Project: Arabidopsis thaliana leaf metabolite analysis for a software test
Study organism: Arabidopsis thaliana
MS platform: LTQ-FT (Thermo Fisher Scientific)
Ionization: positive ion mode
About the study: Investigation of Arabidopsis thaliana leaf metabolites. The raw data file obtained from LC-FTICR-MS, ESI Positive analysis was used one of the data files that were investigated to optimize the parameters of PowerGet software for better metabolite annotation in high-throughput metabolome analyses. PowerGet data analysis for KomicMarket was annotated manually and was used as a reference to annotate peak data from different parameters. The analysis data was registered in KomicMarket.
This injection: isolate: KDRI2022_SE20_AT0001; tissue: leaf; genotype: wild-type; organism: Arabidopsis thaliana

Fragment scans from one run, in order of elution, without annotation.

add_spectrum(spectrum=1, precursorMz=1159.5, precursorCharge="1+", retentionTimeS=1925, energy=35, msms={500.3: 180, 518.1: 186, 799.6: 61, 849.3: 104, 882.2: 204, 987.2: 87, 995.8: 99, 996.4: 279, 997.3: 142, 1044.3: 999})

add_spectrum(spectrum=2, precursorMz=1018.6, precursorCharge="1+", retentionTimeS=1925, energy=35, msms={565.5: 578, 598.2: 433, 694.5: 639, 725.8: 527, 727.3: 999, 744.2: 372, 838.3: 375, 961.6: 361, 968.4: 384, 972.6: 994})

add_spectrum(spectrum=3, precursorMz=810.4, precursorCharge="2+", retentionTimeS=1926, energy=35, msms={666.0: 125, 679.8: 305, 680.5: 265, 736.5: 999, 787.7: 81, 788.4: 108, 793.2: 82, 1164.5: 194, 1165.5: 104, 1221.5: 85})

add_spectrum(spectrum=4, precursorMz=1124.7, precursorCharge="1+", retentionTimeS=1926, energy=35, msms={864.4: 21, 994.7: 29, 995.5: 72, 1038.7: 36, 1065.6: 308, 1066.6: 999, 1096.7: 41, 1105.8: 87, 1106.6: 246})

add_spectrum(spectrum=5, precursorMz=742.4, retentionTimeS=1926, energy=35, msms={374.1: 148, 545.3: 220, 563.1: 999, 607.4: 175, 629.5: 181, 630.7: 180, 655.3: 482, 678.5: 189, 693.3: 549, 724.5: 412})

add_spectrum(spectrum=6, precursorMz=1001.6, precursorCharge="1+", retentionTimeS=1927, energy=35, msms={793.4: 153, 821.1: 210, 829.3: 280, 839.4: 257, 844.0: 177, 876.5: 247, 932.1: 141, 980.4: 208, 983.4: 999, 985.5: 300})

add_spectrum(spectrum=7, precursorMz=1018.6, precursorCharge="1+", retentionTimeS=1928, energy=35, msms={404.7: 999, 655.4: 513, 694.4: 335, 727.5: 416, 838.4: 514, 860.7: 442, 883.3: 664, 932.2: 751, 996.2: 509, 1000.3: 467})

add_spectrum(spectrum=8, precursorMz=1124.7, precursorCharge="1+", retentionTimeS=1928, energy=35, msms={994.6: 46, 995.7: 62, 1037.6: 25, 1038.6: 36, 1065.6: 698, 1066.6: 999, 1096.7: 30, 1105.6: 143, 1106.7: 255})

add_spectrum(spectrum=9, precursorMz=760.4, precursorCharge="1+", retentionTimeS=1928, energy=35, msms={433.2: 574, 477.3: 417, 505.4: 524, 563.2: 999, 581.0: 479, 639.3: 444, 717.3: 398, 724.8: 604, 741.9: 705, 742.8: 684})

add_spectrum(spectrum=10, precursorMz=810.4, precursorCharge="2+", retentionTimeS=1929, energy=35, msms={666.0: 236, 679.9: 571, 680.5: 325, 722.6: 199, 736.3: 999, 736.9: 802, 788.0: 310, 793.1: 152, 1164.5: 294, 1165.5: 126})

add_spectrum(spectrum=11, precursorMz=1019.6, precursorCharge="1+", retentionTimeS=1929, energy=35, msms={565.3: 346, 664.2: 297, 695.4: 999, 696.1: 277, 727.4: 260, 857.5: 911, 938.5: 248, 956.4: 268, 996.8: 660, 1001.5: 905})

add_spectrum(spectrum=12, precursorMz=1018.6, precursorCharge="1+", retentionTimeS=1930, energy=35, msms={519.3: 245, 533.2: 999, 563.3: 335, 685.4: 338, 694.4: 231, 727.4: 387, 845.9: 571, 856.2: 238, 857.5: 764, 977.1: 951})

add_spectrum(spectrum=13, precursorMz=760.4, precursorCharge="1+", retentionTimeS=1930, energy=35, msms={505.2: 806, 517.3: 674, 547.3: 628, 587.4: 670, 645.2: 797, 691.1: 614, 727.8: 999, 728.4: 586, 742.1: 860, 743.3: 984})

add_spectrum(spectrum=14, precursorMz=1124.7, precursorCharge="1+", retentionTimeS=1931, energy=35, msms={864.5: 23, 994.6: 26, 995.6: 70, 1038.7: 36, 1065.6: 294, 1066.6: 999, 1096.7: 32, 1105.8: 78, 1106.7: 251})

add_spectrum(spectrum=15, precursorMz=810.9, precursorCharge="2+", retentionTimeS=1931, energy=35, msms={666.0: 280, 680.0: 961, 722.6: 255, 736.3: 999, 736.9: 798, 787.8: 241, 788.6: 146, 1065.5: 162, 1164.5: 298, 1165.5: 156})

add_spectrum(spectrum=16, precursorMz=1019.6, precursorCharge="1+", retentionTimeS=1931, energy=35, msms={565.5: 246, 695.3: 999, 709.4: 127, 727.4: 247, 730.4: 195, 814.8: 126, 857.5: 363, 956.3: 307, 968.0: 198, 1001.4: 271})

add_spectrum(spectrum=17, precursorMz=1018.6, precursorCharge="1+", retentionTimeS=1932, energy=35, msms={533.5: 422, 559.1: 567, 695.6: 999, 709.4: 561, 727.5: 640, 835.6: 621, 838.4: 685, 856.3: 956, 1000.4: 515, 1002.9: 708})

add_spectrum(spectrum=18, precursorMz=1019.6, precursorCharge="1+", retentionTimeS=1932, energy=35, msms={431.9: 181, 565.4: 290, 645.5: 165, 664.1: 137, 695.3: 672, 727.2: 999, 729.2: 179, 857.4: 480, 944.8: 270, 1001.4: 747})

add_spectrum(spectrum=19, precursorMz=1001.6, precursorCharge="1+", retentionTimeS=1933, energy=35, msms={791.6: 198, 821.4: 336, 838.7: 204, 906.9: 279, 929.2: 281, 931.9: 262, 933.7: 217, 983.3: 822, 984.8: 999, 986.4: 237})

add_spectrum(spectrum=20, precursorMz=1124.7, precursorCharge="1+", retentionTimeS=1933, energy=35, msms={864.4: 24, 994.6: 60, 995.6: 75, 1037.7: 29, 1038.6: 40, 1065.6: 709, 1066.6: 999, 1096.7: 39, 1105.7: 164, 1106.6: 257})

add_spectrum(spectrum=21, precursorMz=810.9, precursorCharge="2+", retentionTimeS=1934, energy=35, msms={666.0: 126, 679.8: 330, 680.5: 228, 722.4: 83, 736.5: 999, 737.4: 96, 788.0: 158, 1164.5: 143, 1165.5: 83, 1221.6: 88})

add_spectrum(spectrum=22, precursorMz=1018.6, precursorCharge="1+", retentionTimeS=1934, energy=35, msms={565.1: 303, 639.5: 282, 663.4: 473, 695.5: 999, 856.3: 406, 857.5: 916, 909.6: 377, 946.6: 211, 991.5: 606, 998.0: 737})

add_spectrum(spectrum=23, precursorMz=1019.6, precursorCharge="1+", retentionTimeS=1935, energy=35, msms={503.4: 400, 519.2: 161, 695.0: 330, 695.6: 160, 709.3: 261, 727.3: 624, 855.5: 174, 857.4: 999, 969.3: 182, 1001.6: 848})

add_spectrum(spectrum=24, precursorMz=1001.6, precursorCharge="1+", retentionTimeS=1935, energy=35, msms={772.2: 612, 821.5: 241, 839.3: 532, 907.5: 352, 923.0: 548, 923.9: 220, 932.3: 226, 978.3: 179, 983.4: 999, 984.8: 325})

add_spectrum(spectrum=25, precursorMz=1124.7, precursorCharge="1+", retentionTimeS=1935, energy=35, msms={864.5: 28, 899.6: 21, 994.7: 25, 995.6: 72, 1038.6: 38, 1065.8: 271, 1066.6: 999, 1096.7: 43, 1106.0: 73, 1106.7: 237})

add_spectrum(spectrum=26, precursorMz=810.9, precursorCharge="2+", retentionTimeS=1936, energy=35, msms={666.0: 218, 680.0: 876, 722.7: 253, 736.3: 999, 737.0: 845, 787.8: 166, 788.4: 218, 793.2: 140, 1164.5: 247, 1165.5: 169})

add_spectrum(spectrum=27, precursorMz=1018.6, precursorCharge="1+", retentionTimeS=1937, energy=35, msms={346.1: 431, 565.3: 349, 670.1: 599, 855.2: 399, 857.6: 999, 864.1: 479, 868.4: 486, 880.2: 422, 974.6: 346, 1001.1: 567})

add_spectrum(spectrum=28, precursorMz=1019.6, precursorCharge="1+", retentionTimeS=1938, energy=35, msms={656.2: 68, 695.5: 552, 727.2: 165, 857.3: 250, 876.6: 139, 900.9: 72, 933.4: 282, 951.3: 94, 1001.3: 999, 1002.7: 69})

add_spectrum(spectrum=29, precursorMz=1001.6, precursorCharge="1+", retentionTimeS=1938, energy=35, msms={691.2: 331, 801.1: 459, 821.3: 789, 839.3: 498, 857.6: 999, 920.0: 365, 933.0: 426, 940.3: 531, 956.5: 275, 983.4: 918})

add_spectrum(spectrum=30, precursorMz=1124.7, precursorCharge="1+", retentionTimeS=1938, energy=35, msms={864.6: 20, 994.6: 40, 995.6: 89, 1038.7: 43, 1065.7: 594, 1066.6: 999, 1095.8: 23, 1096.7: 34, 1105.6: 110, 1106.6: 262})
